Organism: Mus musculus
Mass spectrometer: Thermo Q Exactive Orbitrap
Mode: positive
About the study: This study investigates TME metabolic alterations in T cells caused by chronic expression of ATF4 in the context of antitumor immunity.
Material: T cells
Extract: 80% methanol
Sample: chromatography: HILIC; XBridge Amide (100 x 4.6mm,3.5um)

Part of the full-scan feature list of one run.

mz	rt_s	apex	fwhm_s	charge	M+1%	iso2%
193.0971	874	1.9e4	55	-	-	-
106.0498	876	8.7e4	351	-	-	-
118.0820	876	8.2e4	65	-	-	-
166.0803	877	2.8e4	10	-	-	-
132.0842	879	8.1e4	24	-	-	-
229.1180	879	2.9e4	309	-	-	-
183.1239	879	2.8e4	165	-	-	-
82.0263	881	2.0e4	12	-	-	-
226.9302	881	1.9e4	43	-	-	-
132.1059	884	3.1e5	28	-	-	-
118.0897	884	8.0e4	28	-	-	-
132.1190	884	7.1e4	60	-	-	-
146.1705	891	5.8e4	62	-	-	-
140.0703	891	1.9e4	43	-	-	-
134.1085	893	7.1e4	425	-	-	-
231.1699	893	6.7e4	424	-	-	-
139.0974	893	3.1e4	38	-	-	-
186.0872	893	2.5e4	50	-	-	-
176.1028	893	2.1e4	19	-	-	-
136.0215	893	2.0e4	31	-	-	-
118.0716	893	2.0e4	64	-	-	-
118.0821	894	7.1e4	36	-	-	-
132.0975	896	3.0e5	22	-	-	-
190.1435	896	1.9e4	31	-	-	-
158.9218	898	1.2e5	343	-	-	-
202.8858	898	2.8e4	175	-	-	-
213.1130	898	1.9e4	50	-	-	-
200.1027	900	5.6e4	379	-	-	-
94.0651	900	3.6e4	408	-	-	-
132.1148	900	3.3e4	50	-	-	-
278.8805	900	2.5e4	153	-	-	-
215.1752	900	2.1e4	22	-	-	-
238.8622	900	1.9e4	59	-	-	-
228.2318	900	1.9e4	31	-	-	-
431.3868	901	3.8e4	88	-	-	-
239.1487	901	2.1e4	110	-	-	-
132.0778	901	2.1e4	65	-	-	-
159.0763	901	1.9e4	40	-	-	-
110.0964	901	1.9e4	17	-	-	-
120.0807	903	3.6e5	399	-	-	-
174.1276	903	1.7e5	447	-	-	-
243.1335	903	2.2e4	33	-	-	-
153.0656	903	2.1e4	46	-	-	-
133.0688	903	2.0e4	14	-	-	-
156.1129	903	2.0e4	26	-	-	-
132.0846	905	7.7e4	45	-	-	-
166.0932	905	2.9e4	34	-	-	-
166.0928	905	2.9e4	38	-	-	-
83.0624	905	2.3e4	9	-	-	-
146.9253	905	1.9e4	40	-	-	-
132.1081	907	2.7e5	12	-	-	-
242.6415	907	8.5e4	17	2	29	-
484.2758	907	5.5e4	19	1	35	-
166.0801	907	3.0e4	50	-	-	-
104.0528	907	2.0e4	15	-	-	-
201.1676	907	1.9e4	29	-	-	-
192.0393	908	2.0e4	26	-	-	-
230.1576	908	2.0e4	41	-	-	-
115.1230	908	1.9e4	17	-	-	-
142.0262	912	2.4e4	64	-	-	-
150.9766	912	2.2e4	17	-	-	-
162.8992	912	2.2e4	41	-	-	-
132.1198	913	7.5e4	26	-	-	-
146.0922	913	2.4e4	33	-	-	-
132.1225	913	2.0e4	10	-	-	-
152.0816	915	2.8e4	156	-	-	-
110.0964	915	2.0e4	48	-	-	-
200.1392	915	1.9e4	36	-	-	-
160.1159	917	2.1e4	29	-	-	-
88.0756	919	4.2e5	95	-	-	-
164.0916	919	1.4e5	496	-	-	-
197.0919	919	2.4e4	290	-	-	-
148.1718	919	2.3e4	62	-	-	-
193.0970	919	2.1e4	33	-	-	-
210.1002	919	1.9e4	74	-	-	-
170.0574	920	1.4e5	76	-	-	-
159.0996	920	1.9e4	46	-	-	-
121.9743	920	1.9e4	15	-	-	-
399.1436	922	1.9e5	21	1	16	-
214.1910	922	3.4e4	46	-	-	-
218.8596	922	2.7e4	136	-	-	-
153.0646	922	2.6e4	17	-	-	-
194.1286	922	2.2e4	15	-	-	-
227.1022	922	2.2e4	45	-	-	-
132.0966	924	3.0e5	29	-	-	-
118.0820	924	7.5e4	50	-	-	-
146.1593	924	5.1e4	46	-	-	-
186.0872	924	2.3e4	14	-	-	-
240.1340	924	2.0e4	17	-	-	-
156.0419	925	1.4e5	81	-	-	-
286.2483	925	2.6e4	180	-	-	-
121.0687	925	2.2e4	38	-	-	-
228.2318	925	1.9e4	19	-	-	-
132.1237	927	2.3e4	14	-	-	-
144.0654	929	9.6e4	437	-	-	-
231.2177	929	2.4e4	107	-	-	-
180.1016	929	2.2e4	31	-	-	-
148.0870	929	2.1e4	45	-	-	-
147.0550	929	1.9e4	41	-	-	-
82.9449	931	1.9e4	19	-	-	-
184.1807	932	2.1e4	14	-	-	-
224.0877	932	2.0e4	72	-	-	-
203.1499	934	5.8e4	38	-	-	-
147.9978	934	1.9e4	39	-	-	-
125.0425	936	1.9e4	33	-	-	-
132.0844	937	8.3e4	12	-	-	-
166.0932	937	2.6e4	21	-	-	-
136.0215	937	2.2e4	29	-	-	-
186.1236	937	2.0e4	46	-	-	-
132.0773	937	1.9e4	36	-	-	-
132.0970	939	3.0e5	46	-	-	-
157.1465	939	3.3e4	15	-	-	-
178.1336	939	3.2e4	245	-	-	-
269.1070	939	2.2e4	41	-	-	-
80.9930	939	2.1e4	68	-	-	-
88.0756	941	4.1e5	17	-	-	-
157.1630	941	1.8e5	46	-	-	-
133.1073	941	8.2e4	21	-	-	-
118.0821	941	7.4e4	45	-	-	-
152.0539	941	5.3e4	344	-	-	-
121.0840	941	4.4e4	333	-	-	-
157.1933	941	4.2e4	14	-	-	-
132.0882	941	3.8e4	31	-	-	-
173.0920	941	3.7e4	445	-	-	-
137.0649	941	2.6e4	163	-	-	-
189.1019	941	2.5e4	53	-	-	-
153.0656	941	2.2e4	31	-	-	-
201.1676	941	2.0e4	46	-	-	-
394.2883	943	3.0e4	79	-	-	-
154.1224	943	2.7e4	137	-	-	-
154.0609	943	2.6e4	110	-	-	-
132.1129	944	4.2e4	39	-	-	-
140.1432	946	1.3e5	19	-	-	-
161.1106	946	1.9e4	26	-	-	-
132.0853	949	7.9e4	22	-	-	-
157.1483	949	4.2e4	12	-	-	-
157.1571	949	2.7e4	15	-	-	-
133.0990	951	1.4e5	46	-	-	-
349.3085	951	1.3e5	33	1	21	29
199.1075	951	1.0e5	463	-	-	-
251.1994	951	5.5e4	43	-	-	-
225.1230	951	3.8e4	526	-	-	-
182.1287	951	1.9e4	29	-	-	-
160.9012	953	1.3e5	321	-	-	-
281.2331	953	3.1e4	63	-	-	-
160.1161	953	2.4e4	22	-	-	-
154.0442	953	1.9e4	26	-	-	-
254.8363	953	1.9e4	36	-	-	-
157.1785	955	6.8e4	34	-	-	-
234.1485	955	4.4e4	432	-	-	-
157.1590	955	4.2e4	45	-	-	-
127.0501	955	3.4e4	487	-	-	-
200.8937	955	2.7e4	197	-	-	-
274.2736	955	2.0e4	41	-	-	-
212.8514	955	1.9e4	31	-	-	-
157.1913	956	4.2e4	44	-	-	-
157.1825	956	3.0e4	55	-	-	-
251.1499	956	2.8e4	386	-	-	-
269.1069	956	1.9e4	65	-	-	-
118.1008	956	1.9e4	14	-	-	-
157.1751	958	1.6e5	34	-	-	-
274.2486	960	3.8e4	41	-	-	-
157.1546	960	2.8e4	44	-	-	-
174.1317	960	2.1e4	12	-	-	-
132.0970	963	3.1e5	39	-	-	-
140.1433	963	1.3e5	41	-	-	-
168.0766	965	2.8e4	136	-	-	-
176.1028	965	2.1e4	43	-	-	-
255.2427	967	8.5e4	53	-	-	-
147.0763	967	7.2e4	384	-	-	-
196.8777	967	7.0e4	283	-	-	-
161.0918	967	5.4e4	497	-	-	-
157.1804	967	4.1e4	55	-	-	-
207.0874	967	3.5e4	324	-	-	-
166.0930	967	2.9e4	33	-	-	-
407.9846	967	2.8e4	122	-	-	-
118.0935	967	2.3e4	81	-	-	-
159.0995	967	2.1e4	55	-	-	-
218.2112	967	2.1e4	17	-	-	-
180.1016	967	1.9e4	21	-	-	-
483.9907	967	1.9e4	9	-	-	-
132.1425	968	2.8e4	19	-	-	-
200.1390	968	1.9e4	34	-	-	-
194.1285	968	1.8e4	39	-	-	-
161.0706	970	2.1e4	48	-	-	-
133.1074	972	8.5e4	45	-	-	-
144.9819	972	2.7e4	170	-	-	-
161.1106	972	2.1e4	46	-	-	-
228.2318	972	1.9e4	17	-	-	-
229.1543	973	1.6e5	462	-	-	-
118.0823	973	7.7e4	50	-	-	-
227.0693	973	2.2e4	34	-	-	-
88.0756	975	4.3e5	43	-	-	-
151.0616	975	8.1e4	370	-	-	-
112.0504	975	4.6e4	341	-	-	-
159.0763	975	2.5e4	41	-	-	-
192.1015	975	2.1e4	45	-	-	-
166.0932	977	3.1e4	26	-	-	-
129.0740	977	2.6e4	63	-	-	-
110.0964	979	2.2e4	81	-	-	-
168.1131	979	2.1e4	19	-	-	-
132.0907	980	4.8e4	15	-	-	-
236.1390	980	2.8e4	252	-	-	-
230.1578	980	2.0e4	82	-	-	-
132.2618	980	1.9e4	19	-	-	-
390.9581	982	3.9e4	51	-	-	-
175.1310	982	2.3e4	113	-	-	-
231.2176	982	2.3e4	86	-	-	-
132.1237	982	1.9e4	15	-	-	-
157.1637	984	1.4e5	41	-	-	-
157.1644	984	1.2e5	24	-	-	-
706.3658	984	3.6e4	14	-	-	-
229.2018	984	2.1e4	12	-	-	-
274.2734	984	2.0e4	29	-	-	-
132.0970	985	2.8e5	34	-	-	-
132.0973	985	2.5e5	22	-	-	-
61.0398	985	1.3e5	451	-	-	-
118.0717	985	1.8e4	14	-	-	-
823.5916	987	4.8e4	21	-	-	-
823.4221	987	3.4e4	19	3	196	-
706.0784	987	3.0e4	26	-	-	-
706.2213	987	3.0e4	21	-	-	-
617.8186	987	2.4e4	12	-	-	-
174.1315	987	2.1e4	14	-	-	-
121.0647	989	9.4e4	602	-	-	-
176.1180	989	2.0e4	14	-	-	-
120.0904	991	6.0e4	441	-	-	-
118.0906	992	8.9e4	402	-	-	-
133.1103	992	1.9e4	7	-	-	-
110.0712	992	1.9e4	14	-	-	-
215.1023	992	1.9e4	12	-	-	-
212.1026	994	1.0e5	344	-	-	-
431.3869	994	5.6e4	31	-	-	-
175.1076	994	5.3e4	401	-	-	-
166.0928	994	3.2e4	39	-	-	-
162.8992	994	2.3e4	63	-	-	-
184.1331	994	2.2e4	113	-	-	-
396.4131	994	2.1e4	41	-	-	-
203.1388	996	8.3e4	515	-	-	-
260.1964	996	6.3e4	19	-	-	-
337.1711	996	3.5e4	125	-	-	-
189.1020	996	2.5e4	127	-	-	-
231.1335	996	2.4e4	63	-	-	-
148.1718	996	2.3e4	65	-	-	-
433.3832	996	2.0e4	10	-	-	-
130.0499	997	1.2e5	423	-	-	-
621.4410	999	2.4e4	12	-	-	-
132.0968	1001	2.8e5	26	-	-	-
118.0820	1001	7.5e4	65	-	-	-
710.3613	1001	5.0e4	19	-	-	-
308.2174	1001	3.1e4	53	-	-	-
621.3152	1001	2.7e4	9	-	-	-
828.0866	1003	2.4e5	9	3	78	-
827.9195	1003	1.7e5	10	3	123	-
709.9323	1003	1.2e5	12	-	-	-
710.0753	1003	1.0e5	12	-	-	-
827.7523	1003	9.1e4	9	1	71	-
709.7893	1003	8.4e4	9	-	-	-
228.1954	1003	6.4e4	244	-	-	-
709.6436	1003	4.1e4	9	-	-	-
212.1391	1003	3.1e4	386	-	-	-
203.1025	1003	2.0e4	14	-	-	-
156.1494	1003	1.9e4	41	-	-	-
710.2186	1004	1.2e5	10	-	-	-
832.0829	1004	3.3e4	12	-	-	-
189.1343	1004	2.7e4	12	-	-	-
246.1808	1009	7.7e4	17	-	-	-
166.0932	1011	2.8e4	48	-	-	-
153.0658	1011	2.7e4	75	-	-	-
215.1751	1011	2.1e4	36	-	-	-
132.0775	1011	2.1e4	50	-	-	-
152.0816	1011	2.0e4	81	-	-	-
159.0763	1011	2.0e4	74	-	-	-
227.1023	1011	1.8e4	55	-	-	-
186.1235	1013	2.7e4	75	-	-	-
133.0967	1015	1.5e5	31	-	-	-
146.1598	1015	5.3e4	36	-	-	-
105.1022	1015	2.1e4	57	-	-	-
213.0745	1016	1.1e5	36	-	-	-
235.0565	1016	5.3e4	36	-	-	-
132.0609	1016	3.2e4	115	-	-	-
118.1007	1016	2.3e4	14	-	-	-
118.0931	1016	2.1e4	41	-	-	-
191.1177	1016	2.0e4	12	-	-	-
132.0970	1018	2.8e5	36	-	-	-
168.0766	1018	2.0e4	137	-	-	-
201.1232	1020	2.4e4	70	-	-	-
60.0574	1020	1.9e4	17	-	-	-
132.1426	1021	2.8e4	93	-	-	-
158.0923	1021	2.6e4	43	-	-	-
228.1227	1021	2.3e4	15	-	-	-
161.1106	1021	2.2e4	27	-	-	-
333.0327	1021	2.0e4	26	-	-	-
197.1007	1023	1.7e5	33	-	-	-
189.1231	1023	1.3e5	482	-	-	-
185.0919	1023	7.3e4	401	-	-	-
176.1159	1023	4.3e4	38	-	-	-
219.0828	1023	3.4e4	31	-	-	-
211.1074	1023	3.1e4	379	-	-	-
201.1676	1023	2.6e4	113	-	-	-
295.0772	1023	2.4e4	31	-	-	-
132.0852	1025	5.2e4	14	-	-	-
212.1642	1025	2.6e4	321	-	-	-
243.1336	1025	2.2e4	113	-	-	-
147.0550	1025	2.0e4	41	-	-	-
137.0649	1025	1.9e4	62	-	-	-
357.2488	1027	1.6e5	26	1	18	-
179.1284	1027	5.6e4	14	-	-	-
193.0970	1027	2.0e4	146	-	-	-
146.1589	1028	6.3e4	75	-	-	-
132.1195	1030	8.6e4	34	-	-	-
88.0756	1032	4.6e5	72	1	5	-
133.0792	1032	4.5e4	110	-	-	-
157.1644	1032	4.1e4	24	-	-	-
230.1577	1032	2.1e4	58	-	-	-
133.1073	1033	9.0e4	108	-	-	-
153.0656	1033	2.4e4	9	-	-	-
132.1241	1033	2.3e4	12	-	-	-
94.9296	1035	6.8e4	337	-	-	-
158.1174	1035	5.3e4	600	-	-	-
163.1116	1035	2.8e4	300	-	-	-
133.0605	1035	1.9e4	108	-	-	-
228.2319	1035	1.9e4	63	-	-	-
132.1070	1037	3.5e5	412	1	6	-
161.1283	1037	8.4e4	24	-	-	-
166.0799	1037	2.4e4	12	-	-	-
106.9715	1037	2.0e4	40	-	-	-
125.0426	1037	2.0e4	191	-	-	-
152.8881	1039	2.7e4	175	-	-	-
394.2882	1042	2.8e4	29	-	-	-
396.4131	1042	2.7e4	167	-	-	-
60.0575	1042	2.2e4	26	-	-	-
157.1784	1042	2.0e4	15	-	-	-
146.1601	1044	6.3e4	21	-	-	-
104.0528	1044	2.2e4	57	-	-	-
189.1594	1045	7.7e4	52	-	-	-
243.1576	1045	3.3e4	22	-	-	-
176.1028	1045	2.0e4	65	-	-	-
174.1599	1045	2.0e4	27	-	-	-
141.0657	1049	7.6e4	640	-	-	-
288.1953	1049	3.9e4	252	-	-	-
166.0803	1049	3.5e4	69	-	-	-
269.1068	1049	2.0e4	19	-	-	-
118.1007	1049	2.0e4	21	-	-	-
200.1391	1049	1.9e4	115	-	-	-
163.1327	1051	1.3e5	385	-	-	-
186.1486	1051	8.6e4	559	-	-	-
146.1589	1052	7.0e4	46	-	-	-
369.2487	1054	2.8e5	22	1	19	-
96.9218	1054	8.1e4	258	-	-	-
171.0761	1054	3.9e4	379	-	-	-
309.1650	1054	3.1e4	58	-	-	-
135.0802	1054	2.9e4	290	-	-	-
184.1807	1054	2.2e4	45	-	-	-
218.8596	1054	2.1e4	91	-	-	-
156.0653	1054	2.0e4	38	-	-	-
136.0215	1054	1.9e4	24	-	-	-
118.0819	1056	8.5e4	67	-	-	-
98.9188	1056	2.5e4	270	-	-	-
114.8929	1056	2.1e4	31	-	-	-
132.0971	1057	3.3e5	48	-	-	-
214.1182	1061	3.2e4	414	-	-	-
247.1662	1061	2.0e4	17	-	-	-
132.0845	1063	7.0e4	36	-	-	-
124.0393	1064	2.6e5	392	-	-	-
289.1863	1064	3.0e4	197	-	-	-
153.0657	1064	2.5e4	38	-	-	-
194.1285	1064	1.8e4	17	-	-	-
110.0964	1066	2.0e4	28	-	-	-
176.0916	1068	7.4e4	516	-	-	-
186.0871	1068	2.0e4	84	-	-	-
132.0780	1069	2.4e4	19	-	-	-
147.0550	1069	1.9e4	50	-	-	-
168.0915	1069	1.9e4	14	-	-	-
243.1335	1071	2.3e4	24	-	-	-
132.1200	1073	7.3e4	19	-	-	-
192.1015	1075	2.1e4	50	-	-	-
165.1385	1075	2.1e4	27	-	-	-
200.8937	1075	2.1e4	79	-	-	-
226.2104	1075	1.9e4	34	-	-	-
434.3114	1076	2.6e4	148	-	-	-
60.0575	1076	2.2e4	31	-	-	-
146.1591	1078	8.7e4	43	-	-	-
176.8750	1078	4.3e4	193	-	-	-
118.0933	1078	2.7e4	65	-	-	-
132.1237	1078	2.3e4	29	-	-	-
166.0543	1078	2.1e4	24	-	-	-
164.1279	1078	1.9e4	76	-	-	-
278.8804	1080	2.1e4	41	-	-	-
156.1494	1080	1.8e4	98	-	-	-
268.1036	1081	1.4e5	456	1	11	-
182.0810	1081	5.9e4	443	-	-	-
170.0923	1081	2.8e4	119	-	-	-
199.0899	1081	2.1e4	33	-	-	-
294.8542	1081	1.9e4	36	-	-	-
132.0972	1083	3.1e5	29	-	-	-
135.0844	1083	5.0e4	294	-	-	-
207.1126	1083	3.5e4	26	-	-	-
159.0763	1083	2.1e4	91	-	-	-
133.0792	1085	4.2e4	93	-	-	-
